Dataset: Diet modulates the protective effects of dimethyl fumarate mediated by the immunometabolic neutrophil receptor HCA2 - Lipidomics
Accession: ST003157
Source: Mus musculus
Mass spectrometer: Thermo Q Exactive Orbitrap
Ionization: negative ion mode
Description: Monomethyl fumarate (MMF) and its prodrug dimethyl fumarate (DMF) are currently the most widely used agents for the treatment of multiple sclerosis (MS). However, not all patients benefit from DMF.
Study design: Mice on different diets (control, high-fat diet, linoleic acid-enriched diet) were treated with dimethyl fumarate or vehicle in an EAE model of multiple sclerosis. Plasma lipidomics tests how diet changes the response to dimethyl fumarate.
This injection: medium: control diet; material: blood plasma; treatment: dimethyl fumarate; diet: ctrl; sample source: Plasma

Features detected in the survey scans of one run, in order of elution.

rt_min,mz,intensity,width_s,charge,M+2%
16.86,1607.5553,1.5e5,27,1,41
16.86,1352.5917,1.4e5,21,-,-
16.86,1461.5480,1.1e5,23,1,54
16.86,1553.5833,1.1e5,27,1,-
16.86,1621.5697,9.0e4,27,1,-
16.86,1420.5800,8.9e4,23,1,-
16.86,1329.5847,7.5e4,11,-,-
16.86,1488.5665,6.7e4,27,-,-
16.86,1363.6369,5.1e4,20,-,-
16.86,1465.5587,4.5e4,23,-,-
16.86,512.8001,4.3e4,40,-,-
16.91,771.6404,2.1e5,11,-,-
16.91,778.5776,1.7e5,11,-,-
16.91,1008.7410,8.8e4,23,-,-
16.91,1741.3697,8.4e4,13,-,-
16.91,1543.5553,4.5e4,13,-,-
16.94,784.6245,7.5e5,12,1,15
16.94,992.6659,5.0e5,9,1,22
16.94,900.7172,4.6e5,10,1,21
16.94,1104.8681,2.9e5,7,1,20
16.94,1539.5673,2.5e5,27,1,-
16.94,870.7051,2.3e5,7,1,-
16.94,852.6132,1.5e5,10,1,-
16.94,1060.6516,1.4e5,9,1,-
16.94,1675.5465,8.2e4,24,-,-
16.94,2012.3244,7.6e4,7,-,-
16.94,920.6015,7.5e4,10,-,-
16.94,2080.2971,7.0e4,10,-,-
16.94,972.5901,6.0e4,7,-,-
16.94,988.5881,5.7e4,10,-,-
16.94,974.5889,5.6e4,7,1,-
16.94,1597.5260,4.8e4,10,-,-
16.94,686.4270,4.4e4,16,-,-
16.97,1128.6417,8.4e4,9,1,-
16.97,1196.6295,6.2e4,9,-,-
16.97,970.6701,5.8e4,9,-,-
16.97,1689.5633,5.3e4,13,1,-
16.97,888.7173,5.2e4,9,-,-
16.97,842.7114,4.1e4,9,-,-
17.00,1171.7826,1.9e5,21,1,32
17.00,984.7442,8.6e4,17,-,-
17.00,687.5387,5.9e4,9,-,-
17.00,1010.7610,5.6e4,13,-,-
17.00,1056.5745,5.1e4,7,-,-
17.00,1239.7716,5.1e4,7,1,-
17.00,734.5003,4.8e4,56,-,-
17.00,1058.7591,4.1e4,9,-,-
17.03,692.6224,6.9e5,11,1,-
17.03,646.6165,3.9e5,11,1,-
17.03,686.6073,3.1e5,9,1,-
17.03,709.6127,1.8e5,9,1,-
17.03,682.5936,1.8e5,11,-,-
17.03,1006.6780,1.7e5,17,1,27
17.03,738.6653,1.4e5,12,1,-
17.03,762.6252,1.1e5,9,1,-
17.03,942.8141,8.7e4,9,-,-
17.03,812.5353,7.7e4,11,1,-
17.03,776.5450,7.5e4,8,-,-
17.03,810.5401,7.0e4,9,-,-
17.03,793.5554,6.5e4,8,-,-
17.03,699.5380,5.6e4,7,1,-
17.03,1743.5293,4.0e4,16,-,-
17.06,1074.6672,9.9e4,16,1,-
17.06,976.7404,7.9e4,10,1,-
17.06,1142.6549,7.6e4,16,1,32
17.06,1210.6425,6.3e4,16,1,-
17.06,1278.6312,5.4e4,14,1,-
17.06,804.5782,4.5e4,67,-,-
17.13,780.5959,1.6e5,10,1,-
17.13,1147.7847,1.5e5,12,1,-
17.13,998.7637,1.2e5,9,1,21
17.13,1002.7581,5.0e4,15,1,-
17.15,850.6371,1.2e5,9,1,28
17.17,685.6139,5.8e5,20,1,-
17.20,658.5952,4.7e5,11,1,33
17.20,706.6398,2.7e5,11,1,-
17.20,660.6340,1.5e5,9,1,-
17.20,723.6303,1.0e5,9,1,-
17.20,782.6029,7.5e4,11,1,-
17.20,784.5237,5.1e4,8,1,97
17.20,750.5306,4.6e4,11,1,-
17.20,736.6120,4.2e4,7,1,-
17.23,810.6429,1.2e5,23,1,-
17.23,882.7089,1.0e5,11,1,-
17.23,696.6113,9.2e4,9,-,-
17.23,844.6475,5.1e4,18,-,-
17.23,772.6261,4.2e4,12,-,-
17.30,1066.6774,6.2e4,16,-,-
17.30,802.6904,5.8e4,16,1,-
17.30,1186.6407,4.7e4,18,1,-
17.30,952.7437,4.7e4,12,1,-
17.30,1322.6126,4.2e4,14,-,-
17.30,1338.6275,4.2e4,17,-,-
17.34,914.6904,7.6e5,16,1,16
17.34,862.7137,5.8e5,16,1,6
17.34,555.4802,1.7e5,11,1,-
17.34,982.6778,1.4e5,16,1,21
17.34,930.7022,1.4e5,16,1,-
17.34,826.6345,1.1e5,13,1,-
17.34,1050.6660,8.6e4,16,1,-
17.34,998.6899,8.3e4,16,1,-
17.34,756.5941,7.0e4,11,-,-
17.34,1118.6539,6.8e4,18,1,-
17.34,1256.6935,5.6e4,8,1,-
17.34,1202.6519,5.0e4,14,-,-
17.34,1254.6263,4.6e4,16,1,-
17.34,894.6257,3.9e4,13,1,-
17.37,984.7467,7.2e5,13,1,24
17.37,702.6202,6.0e5,10,1,37
17.37,677.5540,4.3e5,10,1,14
17.37,729.6395,4.1e5,12,1,14
17.37,858.7105,2.8e5,10,-,-
17.37,1052.7325,1.6e5,13,1,24
17.37,812.7020,1.0e5,10,-,-
17.37,872.6419,8.7e4,14,1,-
17.37,722.6700,8.3e4,14,1,-
17.37,756.6760,8.2e4,10,-,-
17.37,1120.7206,8.1e4,13,1,-
17.37,1188.7076,6.2e4,10,1,-
17.37,780.6363,6.0e4,12,-,-
17.37,926.6972,5.4e4,8,-,-
17.37,848.6794,4.7e4,10,-,-
17.37,978.7599,4.3e4,15,1,-
17.37,768.6753,4.3e4,15,1,-
17.37,830.5473,3.9e4,8,-,-
17.37,1324.6845,3.9e4,8,1,-
17.41,1010.7631,3.0e5,14,1,-
17.41,724.6496,1.5e5,11,1,24
17.41,794.6001,1.4e5,9,1,-
17.41,796.5226,9.9e4,11,1,105
17.41,762.5297,9.5e4,11,1,-
17.41,928.8007,6.1e4,9,-,-
17.41,762.5613,5.6e4,8,1,61
17.41,749.6131,5.3e4,8,-,-
17.41,1084.7762,5.1e4,12,1,31
17.41,822.6419,4.3e4,9,-,-
17.41,716.5422,3.9e4,12,-,-
17.44,738.6656,1.7e5,12,1,13
17.44,779.5402,9.8e4,11,1,-
17.44,858.6434,8.5e4,9,-,-
17.44,692.6592,7.9e4,19,1,-
17.44,1072.7625,6.1e4,14,1,-
17.44,1078.7491,5.8e4,14,1,-
17.44,769.5114,5.5e4,11,1,35
17.44,755.6564,4.5e4,12,-,-
17.47,664.6290,7.6e4,13,1,-
17.47,1028.7755,4.6e4,8,1,-
17.47,710.6345,4.4e4,13,-,-
17.50,942.7039,1.8e5,13,1,-
17.50,813.6894,1.2e5,13,1,-
17.50,1078.6788,8.2e4,18,1,-
17.52,1009.6885,1.8e5,18,1,17
17.52,696.6554,9.4e4,13,1,-
17.52,742.6616,4.8e4,13,-,-
17.57,870.7102,3.8e5,10,1,18
17.57,824.7041,1.3e5,10,1,18
17.57,884.7255,4.5e4,11,1,-
17.57,887.6967,4.4e4,12,-,-
17.60,784.6274,8.5e4,19,1,-
17.60,1220.8551,4.3e4,14,1,-
17.60,512.8025,4.0e4,9,-,-
17.63,960.7503,6.5e5,11,1,20
17.63,1028.7356,1.3e5,11,1,23
17.63,708.6566,9.0e4,11,1,-
17.63,1164.7109,6.0e4,11,1,-
17.63,1232.6966,4.1e4,11,1,-
17.67,678.6462,1.4e5,9,1,-
17.67,812.6601,9.7e4,15,1,-
17.67,1191.7867,7.3e4,21,1,26
17.67,1096.7229,6.4e4,11,1,-
17.67,1009.7547,4.5e4,11,-,-
17.70,986.7646,4.3e5,15,1,24
17.70,1123.7885,2.0e5,21,1,31
17.70,1054.7490,8.5e4,15,1,22
17.70,1122.7350,4.7e4,11,-,-
17.70,1060.7783,4.7e4,15,1,-
17.70,1190.7251,4.3e4,14,-,-
17.72,834.6448,1.5e5,11,1,-
17.72,1048.7667,1.1e5,14,1,-
17.72,900.7128,8.7e4,27,1,-
17.72,1036.7784,6.9e4,37,1,-
17.72,952.7084,4.6e4,17,1,-
17.72,902.6331,3.9e4,10,1,-
17.75,1149.8036,1.0e5,23,1,30
17.75,1009.8033,5.7e4,15,1,-
17.75,626.3639,4.0e4,9,-,-
17.79,720.6561,1.9e5,10,1,12
17.79,652.6296,1.2e5,10,1,-
17.79,674.6499,9.2e4,10,1,-
17.79,982.7988,8.6e4,10,-,-
17.79,710.6276,7.6e4,11,-,-
17.79,845.6532,7.2e4,10,1,18
17.79,737.6467,6.3e4,10,-,-
17.79,1028.7810,4.8e4,11,1,-
17.79,669.6200,4.0e4,10,1,-
17.83,636.6343,5.6e5,11,1,10
17.83,699.6304,3.3e5,11,1,9
17.83,672.6117,2.9e5,11,1,33
17.83,786.6436,2.4e5,16,1,16
17.83,854.6322,5.1e4,16,1,-
17.83,796.6180,4.2e4,9,1,-
17.86,936.7494,7.3e4,13,1,-
17.88,736.6867,1.7e5,10,1,-
17.88,782.6921,9.2e4,12,1,-
17.88,963.7658,4.7e4,20,-,-
17.91,848.6803,3.9e4,22,1,-
17.93,716.6358,6.3e4,14,1,36
17.93,743.6553,5.0e4,14,1,-
17.93,1024.7667,4.9e4,17,-,-
17.97,680.6590,2.1e5,14,1,8
17.97,836.6569,1.9e5,11,1,18
17.97,726.6651,1.9e5,14,1,12
17.97,731.5575,8.8e4,10,1,-
17.97,1132.8022,6.6e4,20,1,-
17.97,904.6449,6.0e4,11,1,-
17.97,752.6803,5.5e4,16,1,-
17.97,1136.7899,3.8e4,13,-,-
17.99,738.6637,3.7e5,10,1,17
17.99,808.6151,3.2e5,12,1,-
17.99,810.5366,2.8e5,10,1,101
17.99,762.6246,2.5e5,10,1,11
17.99,708.6526,2.3e5,10,1,-
17.99,1344.2751,2.2e5,8,1,45
17.99,1334.2460,2.2e5,8,1,68
17.99,793.5546,2.0e5,10,1,13
17.99,776.5441,2.0e5,13,1,-
17.99,874.6928,1.7e5,20,1,20
17.99,942.8147,1.7e5,10,1,40
17.99,730.5560,1.2e5,13,-,-
17.99,776.5758,1.1e5,11,1,83
17.99,728.5584,9.3e4,13,1,-
17.99,771.6647,8.3e4,12,-,-
17.99,772.6656,7.4e4,14,1,36
17.99,392.3903,7.2e4,8,-,-
17.99,756.6746,6.8e4,13,1,-
17.99,1072.7590,3.9e4,11,1,-
18.03,710.6683,1.8e5,13,1,-
18.03,924.7100,1.1e5,17,1,27
18.03,783.5262,1.1e5,10,1,36
18.03,1146.8194,5.2e4,17,-,-
18.03,1200.7894,4.1e4,18,-,-
18.06,1004.7714,1.7e5,10,1,25
18.06,746.6462,4.5e4,13,-,-
18.09,887.7274,2.2e5,18,1,16
18.09,884.7237,2.1e5,10,1,16
18.09,892.7443,5.2e4,7,1,-
18.09,838.7170,5.1e4,10,-,-
18.09,955.7159,5.0e4,15,1,-
18.09,974.7621,4.0e4,13,-,-
18.13,812.6585,1.2e5,10,1,15
18.13,958.6787,5.8e4,21,1,-
18.13,828.6534,5.4e4,9,-,-
18.13,1030.7880,5.2e4,13,1,-
18.13,1026.6666,4.1e4,19,-,-
18.16,890.6909,3.2e5,19,1,15
18.16,859.6704,1.2e5,9,1,16
18.16,1094.6536,3.9e4,19,1,-
18.19,722.6719,7.0e4,11,1,-
18.21,916.7069,2.8e5,21,1,18
18.21,980.7758,7.0e4,15,1,26
18.24,984.6958,7.0e4,19,1,-
18.28,1012.7800,6.8e5,12,1,-
18.28,1080.7658,1.4e5,13,1,-
18.28,1148.7535,7.6e4,13,1,-
18.28,1216.7411,6.6e4,12,1,-
18.28,1284.7264,5.5e4,13,1,-
18.28,1352.7161,4.6e4,10,1,-
18.28,1420.7042,3.8e4,10,1,-
18.30,1034.7118,4.4e4,14,1,-
18.35,1038.7930,1.6e5,13,1,-
18.35,966.7222,1.4e5,16,1,20
18.35,810.6320,1.2e5,11,1,-
18.35,945.8328,6.3e4,17,1,-
18.38,868.7441,1.7e5,11,1,-
18.38,814.5511,8.5e4,9,1,32
18.38,764.6416,8.4e4,9,1,-
18.38,666.6438,8.3e4,9,1,-
18.38,795.5724,7.6e4,9,-,-
18.38,778.5613,6.8e4,11,1,-
18.38,812.5542,6.8e4,11,1,-
18.38,944.8320,6.2e4,11,-,-
18.38,785.5434,4.8e4,9,-,-
18.41,740.6811,2.2e5,16,1,13
18.41,886.7391,5.9e4,11,-,-
18.45,766.6969,1.2e5,16,1,-
18.45,757.6710,6.1e4,13,1,-
18.45,862.6137,5.9e4,13,1,-
18.45,720.6910,4.7e4,13,1,-
18.49,694.6748,1.8e5,15,1,-
18.49,1151.8192,1.4e5,19,1,29
18.49,985.8000,7.2e4,14,-,-
18.49,730.6529,6.4e4,15,1,36
18.52,662.6492,5.0e5,10,1,-
18.52,698.6263,3.2e5,10,1,32
18.52,725.6452,3.0e5,10,1,-
18.52,1056.7661,1.9e5,12,1,27
18.52,1124.7532,1.2e5,12,1,31
18.52,1011.8164,1.2e5,17,1,-
18.52,724.6861,1.1e5,12,1,-
18.52,938.7628,9.6e4,12,1,20
18.52,1192.7411,9.2e4,12,1,40
18.52,986.7985,8.6e4,96,1,-
18.52,1260.7263,7.4e4,12,1,43
18.52,692.6597,6.5e4,15,1,-
18.52,1328.7142,6.4e4,12,-,-
18.52,770.6921,5.5e4,10,1,-
18.52,1464.6876,4.1e4,12,1,64
18.56,1014.7938,3.2e5,17,1,-
18.56,1396.7018,4.9e4,12,1,-
18.56,1218.7532,4.4e4,15,-,-
18.59,942.7233,1.0e5,20,1,18
18.59,1010.7150,9.5e4,15,1,24
18.59,844.7453,7.1e4,11,-,-
18.59,1082.7784,6.3e4,17,1,-
18.59,1150.7663,3.9e4,17,1,-
18.70,964.7799,1.3e5,22,1,23
18.70,743.6041,9.7e4,10,1,-
18.70,679.5720,4.7e4,10,-,-
18.74,991.7963,8.6e4,28,-,-
18.85,873.6850,5.8e4,10,1,-
18.85,1032.8089,5.1e4,12,1,47
18.85,814.6744,4.3e4,16,1,-
18.88,710.6707,2.1e5,12,1,-
18.88,680.6598,1.8e5,10,1,-
18.88,664.6647,9.1e4,10,1,-
18.88,700.6419,4.3e4,12,-,-
18.93,754.6970,9.6e4,15,1,-
18.93,708.6913,8.1e4,13,1,-
18.93,505.5012,6.1e4,10,-,-
18.93,902.8404,5.3e4,95,-,-
18.93,1037.7335,4.2e4,13,-,-
18.93,780.7130,4.1e4,13,1,-
18.97,738.7023,2.2e5,13,1,-
18.97,784.7083,9.9e4,13,1,-
18.97,774.6791,4.6e4,10,-,-
19.01,722.6712,3.3e5,12,1,-
19.01,676.6650,1.6e5,12,1,-
19.01,712.6424,1.0e5,12,1,-
19.01,739.6616,7.5e4,9,-,-
19.10,1040.8091,2.2e5,15,1,-
19.10,731.6027,6.6e4,10,1,-
19.10,1108.7930,5.4e4,12,1,-
19.13,887.7017,1.0e5,10,1,-
19.13,1395.9369,4.1e4,15,-,-
19.17,1012.7281,8.9e4,16,1,23
19.17,766.8632,8.3e4,120,-,-
19.17,700.9143,6.9e4,123,-,-
19.17,905.0671,5.2e4,103,-,-
19.17,1176.8827,4.3e4,16,1,-
19.17,646.9421,4.2e4,86,-,-
19.17,916.8561,4.1e4,82,-,-
19.22,1421.9524,1.8e5,16,1,44
19.22,1443.9330,5.7e4,14,1,72
19.26,986.7102,5.3e4,24,1,-
19.26,877.8413,4.8e4,104,-,-
19.26,836.8908,4.7e4,91,-,-
19.31,1447.9669,6.5e5,16,1,43
19.31,1016.8085,3.3e5,16,1,-
19.31,918.7202,2.0e5,24,1,20
19.31,724.6848,1.6e5,13,1,-
19.31,1042.8234,1.5e5,26,1,-
19.31,1537.9352,1.3e5,16,1,49
19.31,966.7898,1.1e5,13,1,26
19.31,1605.9225,8.4e4,16,1,-
19.31,1084.7950,8.1e4,16,1,-
19.31,1078.8310,7.7e4,99,-,-
19.31,1673.9118,6.9e4,16,1,-
19.31,1741.8976,6.4e4,16,1,-
19.31,678.6792,5.9e4,11,-,-
19.31,1152.7836,5.2e4,16,1,-
19.31,1220.7698,5.2e4,16,1,-
19.31,944.7364,4.9e4,22,1,-
19.31,687.8941,4.4e4,135,-,-
19.31,850.9053,4.2e4,82,-,-
19.35,768.7110,2.2e5,13,1,-
19.35,1469.9488,1.9e5,16,1,70
19.35,722.7054,1.6e5,11,1,-
19.35,794.7268,1.1e5,13,1,-
19.35,1013.8274,1.1e5,22,1,22
19.35,758.6824,4.7e4,11,-,-
19.35,1809.8876,4.7e4,16,1,58
19.35,1877.8723,3.9e4,11,1,37
19.40,694.8649,4.6e4,90,-,-
19.44,602.9150,5.1e5,94,1,-
19.44,999.7238,2.6e5,11,1,26
19.44,1473.9785,1.8e5,36,1,-
19.44,992.8090,9.4e4,16,1,-
19.44,1495.9634,5.8e4,25,1,-
19.44,626.8768,4.7e4,70,-,-
19.44,604.8720,4.2e4,78,-,-
19.49,724.8757,6.4e5,103,1,-
19.49,670.9033,3.9e5,75,-,-
19.49,578.8701,2.6e5,78,-,-
19.49,646.8590,2.5e5,83,1,-
19.49,1018.8211,1.4e5,27,1,29
19.49,1010.8427,1.3e5,100,-,-
19.49,630.8882,1.1e5,92,-,-
19.49,673.8787,9.6e4,135,1,-
19.49,632.9264,9.0e4,92,-,-
19.49,684.9186,7.6e4,84,-,-
